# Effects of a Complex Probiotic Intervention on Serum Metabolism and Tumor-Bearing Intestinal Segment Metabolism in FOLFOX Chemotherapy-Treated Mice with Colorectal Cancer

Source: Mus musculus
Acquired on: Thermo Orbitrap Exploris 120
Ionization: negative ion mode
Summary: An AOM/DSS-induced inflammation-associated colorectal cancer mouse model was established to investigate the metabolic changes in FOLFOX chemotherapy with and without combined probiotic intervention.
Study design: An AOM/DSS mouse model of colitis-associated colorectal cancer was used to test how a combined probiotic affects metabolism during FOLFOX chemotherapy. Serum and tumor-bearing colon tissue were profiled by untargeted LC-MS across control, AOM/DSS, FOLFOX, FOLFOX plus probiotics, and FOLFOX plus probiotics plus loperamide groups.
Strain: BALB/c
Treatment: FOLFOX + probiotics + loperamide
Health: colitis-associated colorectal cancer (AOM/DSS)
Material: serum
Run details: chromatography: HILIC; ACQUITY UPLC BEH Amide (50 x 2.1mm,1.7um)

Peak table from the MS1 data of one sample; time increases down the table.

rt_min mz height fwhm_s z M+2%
2.20 573.314 1.6e5 3 - -
2.20 158.060 1.6e5 7 - -
2.20 241.118 1.5e5 3 - -
2.20 840.573 1.0e5 6 - -
2.20 261.028 8.4e4 3 - -
2.20 160.061 7.0e4 5 - -
2.20 242.220 4.4e4 11 - -
2.21 189.040 1.2e6 3 - -
2.21 98.024 9.5e5 3 - -
2.21 596.355 3.0e5 3 - -
2.21 467.300 2.8e5 7 1 -
2.21 231.067 1.7e5 6 - -
2.21 761.578 1.3e5 11 1 -
2.21 133.050 9.0e4 4 - -
2.21 470.274 8.5e4 3 - -
2.21 287.185 8.2e4 3 - -
2.21 221.800 6.8e4 12 - -
2.21 153.992 6.3e4 8 - -
2.21 230.071 5.7e4 5 - -
2.21 237.185 5.5e4 14 - -
2.21 311.294 4.8e4 39 - -
2.21 188.035 4.2e4 3 - -
2.21 143.107 4.0e4 20 - -
2.22 496.303 1.4e6 3 1 15
2.22 255.159 1.1e6 3 1 -
2.22 287.057 3.7e5 3 - -
2.22 109.040 3.5e5 10 - -
2.22 257.175 2.9e5 4 - -
2.22 243.898 1.2e5 13 - -
2.22 492.273 1.1e5 3 - -
2.22 125.035 3.6e4 3 - -
2.23 246.991 1.2e6 3 - -
2.23 277.110 2.6e5 3 - -
2.23 634.334 2.5e5 4 - -
2.23 556.323 1.8e5 3 - -
2.23 415.196 1.2e5 3 - -
2.23 162.982 8.9e4 40 - -
2.23 541.332 7.5e4 4 - -
2.23 556.266 7.4e4 3 - -
2.23 232.997 6.3e4 6 - -
2.23 245.894 4.9e4 11 - -
2.23 144.045 4.8e4 9 - -
2.23 135.045 3.6e4 7 - -
2.24 302.054 6.9e5 3 - -
2.24 165.076 1.9e5 3 - -
2.24 127.001 1.8e5 7 - -
2.24 117.055 1.6e5 6 - -
2.24 173.025 9.3e4 11 - -
2.24 225.926 7.8e4 22 - -
2.24 157.011 7.7e4 5 - -
2.24 142.975 4.8e4 7 - -
2.24 636.349 3.7e4 4 - -
2.24 92.025 3.4e4 7 - -
2.25 263.093 2.5e5 3 - -
2.25 283.255 1.1e5 5 - -
2.25 564.329 1.0e5 5 1 -
2.25 248.972 5.4e4 18 - -
2.25 399.165 4.5e4 6 - -
2.25 198.907 4.5e4 8 - -
2.25 257.938 4.0e4 24 - -
2.25 94.925 3.4e4 8 - -
2.27 73.029 1.5e6 3 - -
2.27 214.076 7.3e5 3 - -
2.27 134.894 5.4e5 15 - -
2.27 115.020 5.2e5 6 - -
2.27 468.272 2.0e5 3 - -
2.27 540.329 1.7e5 6 - -
2.27 802.557 1.6e5 4 - -
2.27 284.124 1.5e5 3 - -
2.27 158.118 1.2e5 3 - -
2.27 332.109 8.7e4 3 - -
2.27 211.946 7.7e4 13 - -
2.27 188.971 7.2e4 4 - -
2.27 243.967 6.6e4 8 - -
2.27 387.238 6.5e4 5 - -
2.27 169.833 6.4e4 10 - -
2.27 431.097 5.8e4 3 - -
2.27 118.992 5.4e4 22 - -
2.27 185.042 5.3e4 4 - -
2.27 171.946 4.8e4 8 - -
2.27 747.564 4.5e4 3 - -
2.27 207.050 4.4e4 6 - -
2.27 171.831 4.0e4 7 - -
2.27 206.020 3.7e4 11 - -
2.27 199.133 3.6e4 25 - -
2.27 132.900 3.3e4 9 - -
2.27 305.072 3.3e4 6 - -
2.27 219.844 3.3e4 7 - -
2.27 265.074 3.1e4 17 - -
2.27 268.235 3.0e4 13 - -
2.28 242.077 1.5e6 4 1 3
2.28 306.057 1.3e6 3 1 -
2.28 328.039 4.2e5 4 - -
2.28 299.076 2.6e5 3 - -
2.28 253.144 2.6e5 5 - -
2.28 202.986 2.1e5 6 - -
2.28 288.083 1.8e5 3 - -
2.28 136.891 1.6e5 18 - -
2.28 285.170 1.3e5 4 - -
2.28 153.030 1.3e5 3 - -
2.28 278.054 1.2e5 3 - -
2.28 830.588 1.2e5 4 1 -
2.28 610.334 1.1e5 4 - -
2.28 301.020 1.1e5 3 - -
2.28 568.360 1.1e5 6 1 -
2.28 188.092 1.1e5 3 - -
2.28 344.012 9.9e4 4 - -
2.28 302.098 7.6e4 3 - -
2.28 532.266 7.5e4 4 - -
2.28 183.040 7.4e4 3 - -
2.28 229.144 6.7e4 4 - -
2.28 804.572 6.7e4 3 - -
2.28 189.112 6.6e4 3 - -
2.28 596.319 6.0e4 3 - -
2.28 225.185 6.0e4 11 - -
2.28 187.009 5.5e4 5 - -
2.28 280.051 3.5e4 3 - -
2.28 316.994 3.2e4 3 - -
2.29 269.066 1.4e6 3 1 -
2.29 332.061 1.4e5 3 - -
2.29 253.020 3.7e4 21 - -
2.29 249.095 3.2e4 15 - -
2.29 846.617 3.2e4 9 - -
2.29 182.929 3.0e4 4 - -
2.30 209.948 4.3e5 14 1 -
2.30 385.186 7.0e4 4 - -
2.30 249.185 6.0e4 5 - -
2.30 167.836 4.6e4 8 - -
2.30 216.880 3.8e4 10 - -
2.30 599.318 3.8e4 5 - -
2.30 195.932 2.7e4 18 - -
2.31 393.263 2.7e5 4 1 -
2.31 346.140 1.6e5 4 1 -
2.31 871.688 7.5e4 4 - -
2.31 192.855 7.3e4 11 - -
2.31 595.287 4.7e4 10 - -
2.31 557.222 4.6e4 6 - -
2.31 231.035 3.1e4 10 - -
2.31 418.324 2.6e4 13 - -
2.32 357.213 2.6e5 4 - -
2.32 271.191 2.6e5 8 1 -
2.32 556.360 2.1e5 3 - -
2.32 281.175 1.3e5 15 - -
2.32 263.164 7.3e4 4 - -
2.32 774.563 3.9e4 3 - -
2.32 409.135 3.6e4 4 - -
2.32 222.951 3.2e4 21 - -
2.34 843.657 1.7e5 3 - -
2.34 307.154 1.5e5 5 - -
2.34 662.329 8.7e4 7 - -
2.34 642.360 5.6e4 6 - -
2.34 309.170 4.7e4 13 - -
2.34 293.092 4.2e4 4 - -
2.34 243.159 4.2e4 5 - -
2.34 265.180 3.5e4 3 - -
2.34 308.088 2.8e4 7 - -
2.34 248.059 2.7e4 3 - -
2.35 216.980 5.3e5 4 1 -
2.35 137.024 9.5e4 4 - -
2.35 194.045 6.4e4 4 - -
2.35 241.144 4.5e4 6 - -
2.35 220.064 3.8e4 3 - -
2.35 135.045 3.0e4 17 - -
2.36 230.996 1.6e6 4 1 4
2.36 277.073 5.9e5 11 1 -
2.36 309.100 1.1e5 3 - -
2.36 252.978 8.1e4 4 - -
2.36 268.952 6.1e4 3 - -
2.36 829.642 6.1e4 3 - -
2.36 353.929 5.5e4 3 - -
2.36 410.200 3.4e4 3 - -
2.36 205.028 3.2e4 13 - -
2.37 141.016 1.5e6 7 - -
2.37 269.175 5.9e5 5 1 -
2.37 276.076 1.7e5 10 - -
2.37 815.626 1.5e5 2 - -
2.37 267.159 1.4e5 5 1 -
2.37 223.169 9.4e4 4 - -
2.37 617.272 8.5e4 3 - -
2.37 387.202 3.6e4 7 - -
2.37 189.113 3.3e4 3 - -
2.39 261.123 5.7e4 2 - -
2.39 686.329 5.5e4 4 - -
2.39 186.076 4.4e4 6 - -
2.39 172.097 3.5e4 4 - -
2.40 530.277 6.3e4 4 - -
2.40 325.201 5.2e4 7 - -
2.40 147.066 3.8e4 10 - -
2.40 323.185 3.1e4 6 - -
2.41 215.032 1.2e6 9 1 34
2.41 256.058 6.3e5 5 1 29
2.41 257.175 3.9e5 5 1 -
2.41 179.055 2.7e5 12 1 -
2.41 197.807 1.8e5 3 - -
2.41 195.810 1.3e5 3 - -
2.41 364.212 8.3e4 3 - -
2.41 295.154 6.6e4 5 - -
2.41 640.344 4.9e4 5 - -
2.42 283.077 1.5e6 6 1 2
2.42 188.082 7.7e5 5 1 -
2.42 638.329 1.0e5 7 - -
2.42 251.078 7.8e4 6 - -
2.42 190.071 4.4e4 4 - -
2.43 386.200 1.6e5 3 - -
2.43 614.330 6.5e4 2 - -
2.43 327.071 3.5e4 3 - -
2.43 101.060 3.5e4 14 - -
2.45 242.051 7.2e5 9 1 -
2.45 645.302 2.5e5 3 - -
2.45 285.093 2.5e5 4 - -
2.45 647.319 1.8e5 2 - -
2.45 525.033 1.7e5 3 1 -
2.45 258.074 9.5e4 4 - -
2.45 262.013 8.6e4 3 - -
2.45 144.103 6.7e4 4 - -
2.45 349.001 6.3e4 3 - -
2.45 222.098 6.0e4 3 - -
2.45 315.071 5.8e4 4 - -
2.45 273.090 4.3e4 3 - -
2.45 175.097 3.8e4 3 - -
2.46 643.287 8.7e5 3 1 -
2.46 134.865 2.7e5 14 - -
2.46 367.104 1.6e5 7 - -
2.46 666.289 1.6e5 2 - -
2.46 283.255 1.1e5 13 - -
2.46 261.087 1.1e5 3 - -
2.46 170.833 7.5e4 13 - -
2.46 236.078 6.6e4 4 - -
2.46 326.091 6.5e4 9 - -
2.46 229.007 5.0e4 12 - -
2.46 255.046 4.8e4 22 - -
2.46 366.108 4.4e4 6 - -
2.46 412.182 4.4e4 4 - -
2.46 126.905 3.8e4 13 - -
2.46 299.074 3.1e4 8 - -
2.46 325.076 2.8e4 10 - -
2.46 143.071 2.7e4 19 - -
2.47 130.050 8.0e5 3 - -
2.47 253.092 5.0e5 4 1 -
2.47 622.305 4.6e5 3 - -
2.47 132.867 3.4e5 14 - -
2.47 193.071 3.2e5 4 - -
2.47 704.265 2.9e5 3 - -
2.47 88.040 1.9e5 4 - -
2.47 255.159 1.6e5 6 1 -
2.47 291.088 1.3e5 3 - -
2.47 384.184 1.3e5 3 - -
2.47 136.863 1.2e5 14 - -
2.47 117.055 8.0e4 5 - -
2.47 336.071 7.9e4 3 - -
2.47 229.048 6.7e4 4 - -
2.47 274.104 6.7e4 14 - -
2.47 172.830 4.9e4 12 - -
2.47 346.024 3.7e4 9 - -
2.47 480.118 3.5e4 6 - -
2.47 260.087 3.4e4 10 - -
2.47 317.074 2.9e4 8 - -
2.47 278.980 2.8e4 7 - -
2.47 228.062 2.7e4 6 - -
2.47 331.263 2.7e4 6 - -
2.48 599.318 7.4e5 2 - -
2.48 598.306 5.9e5 2 - -
2.48 642.289 2.0e5 4 - -
2.48 459.092 1.3e5 3 - -
2.48 190.859 1.0e5 11 - -
2.48 202.108 1.0e5 3 - -
2.48 223.169 7.1e4 4 - -
2.48 270.108 4.4e4 3 - -
2.48 539.240 4.2e4 4 - -
2.49 429.081 5.7e5 3 - -
2.49 197.807 2.5e5 3 - -
2.49 195.810 1.9e5 3 - -
2.49 492.077 1.8e5 2 - -
2.49 165.837 1.3e5 4 - -
2.49 199.804 1.2e5 3 - -
2.49 515.240 1.1e5 4 - -
2.49 163.840 1.1e5 4 - -
2.49 255.821 8.5e4 6 - -
2.49 257.818 8.4e4 6 - -
2.49 261.006 6.6e4 5 - -
2.49 491.337 3.2e4 6 - -
2.49 219.087 2.9e4 3 - -
2.49 313.201 2.6e4 3 - -
2.50 217.877 5.2e4 9 - -
2.50 299.005 3.1e4 14 - -
2.50 224.803 2.8e4 12 - -
2.52 571.287 5.3e5 3 - -
2.52 647.317 3.1e5 4 - -
2.52 568.266 1.4e5 4 - -
2.52 247.075 6.3e4 3 - -
2.52 168.836 4.1e4 11 - -
2.53 544.266 3.4e5 4 1 -
2.53 569.271 1.5e5 3 - -
2.53 299.185 9.5e4 4 - -
2.53 382.168 8.2e4 3 - -
2.53 524.298 6.4e4 3 - -
2.53 180.027 3.2e4 5 - -
2.54 103.035 1.8e6 10 - -
2.54 701.290 9.0e5 3 - -
2.54 326.087 8.0e5 2 - -
2.54 109.040 7.8e5 24 1 -
2.54 327.216 6.8e5 3 1 -
2.54 704.264 5.0e5 3 - -
2.54 803.309 4.6e5 2 - -
2.54 717.263 4.3e5 3 - -
2.54 212.023 3.7e5 3 - -
2.54 395.099 3.1e5 3 - -
2.54 106.041 3.1e5 29 - -
2.54 73.029 3.0e5 9 - -
2.54 139.026 3.0e5 3 - -
2.54 102.038 2.9e5 11 - -
2.54 314.064 2.4e5 10 - -
2.54 165.005 2.4e5 3 - -
2.54 194.905 2.2e5 5 - -
2.54 125.900 1.9e5 43 - -
2.54 206.045 1.7e5 4 - -
2.54 677.246 1.7e5 4 - -
2.54 96.020 1.6e5 3 - -
2.54 401.180 1.5e5 4 - -
2.54 197.092 1.4e5 25 - -
2.54 267.992 1.4e5 5 - -
2.54 283.067 1.4e5 3 - -
2.54 112.051 1.2e5 58 - -
2.54 95.025 1.1e5 33 - -
2.54 229.064 1.1e5 5 - -
2.54 116.928 1.0e5 4 - -
2.54 399.165 1.0e5 3 - -
2.54 300.950 1.0e5 3 - -
2.54 394.102 9.3e4 3 - -
2.54 703.299 9.3e4 3 - -
2.54 341.109 9.2e4 4 - -
2.54 97.004 8.9e4 3 - -
2.54 316.060 8.0e4 9 - -
2.54 254.113 6.8e4 6 - -
2.54 158.988 6.7e4 32 - -
2.54 207.138 5.6e4 3 - -
2.54 706.275 5.2e4 6 - -
2.54 158.939 4.8e4 17 - -
2.54 82.954 4.7e4 3 - -
2.54 219.007 3.8e4 6 - -
2.54 282.994 3.7e4 8 - -
2.54 329.232 3.7e4 6 - -
2.54 277.103 3.6e4 11 - -
2.54 193.035 3.2e4 5 - -
2.54 437.290 2.8e4 14 - -
2.54 207.004 2.7e4 17 - -
2.54 235.120 2.7e4 14 - -
2.55 204.029 6.1e5 6 1 -
2.55 123.902 4.2e5 39 - -
2.55 358.168 4.1e5 3 1 -
2.55 203.045 3.5e5 5 - -
2.55 140.010 2.2e5 3 - -
2.55 159.056 1.9e5 5 - -
2.55 184.012 1.4e5 3 - -
2.55 145.014 1.1e5 10 - -
2.55 390.212 9.1e4 3 - -
2.55 232.064 9.1e4 11 - -
2.55 205.122 8.9e4 3 - -
2.55 381.083 8.6e4 3 - -
2.55 200.042 8.4e4 5 - -
2.55 297.170 7.6e4 3 - -
2.55 317.050 5.8e4 3 - -
2.55 157.036 5.7e4 6 - -
2.55 193.024 5.5e4 3 - -
2.55 157.025 5.1e4 14 - -
2.55 240.098 4.9e4 3 - -
2.55 138.019 3.8e4 19 - -
2.55 283.966 3.7e4 3 - -
2.55 272.070 3.7e4 3 - -
2.55 190.036 3.3e4 3 - -
2.55 220.031 3.2e4 4 - -
2.55 97.040 3.1e4 16 - -
2.55 81.045 3.0e4 9 - -
2.55 82.029 2.7e4 8 - -
2.55 126.055 2.6e4 7 - -
2.56 215.082 8.2e5 3 1 -
2.56 173.026 4.0e5 4 - -
2.56 160.040 2.8e5 6 - -
2.56 617.271 2.6e5 3 - -
2.56 159.010 7.7e4 3 - -
2.56 171.092 6.6e4 4 - -
2.56 158.020 5.9e4 4 - -
2.56 267.025 5.4e4 5 - -
2.56 356.170 5.1e4 9 - -
2.56 520.267 3.8e4 6 - -
2.56 263.037 3.4e4 4 - -
2.56 103.956 3.1e4 10 - -
2.56 149.944 2.8e4 25 - -
2.57 341.083 9.7e5 9 1 3
2.57 325.088 7.4e5 10 - -
2.57 585.303 2.2e5 3 - -
2.57 272.061 1.7e5 6 - -
2.57 254.014 1.2e5 21 - -
2.57 330.030 8.4e4 5 - -
2.57 425.123 6.6e4 5 - -
2.57 402.088 3.3e4 4 - -
2.57 157.994 3.3e4 17 - -
2.59 593.271 1.3e5 3 - -
2.59 243.159 1.3e5 4 - -
2.59 162.022 4.4e4 9 - -
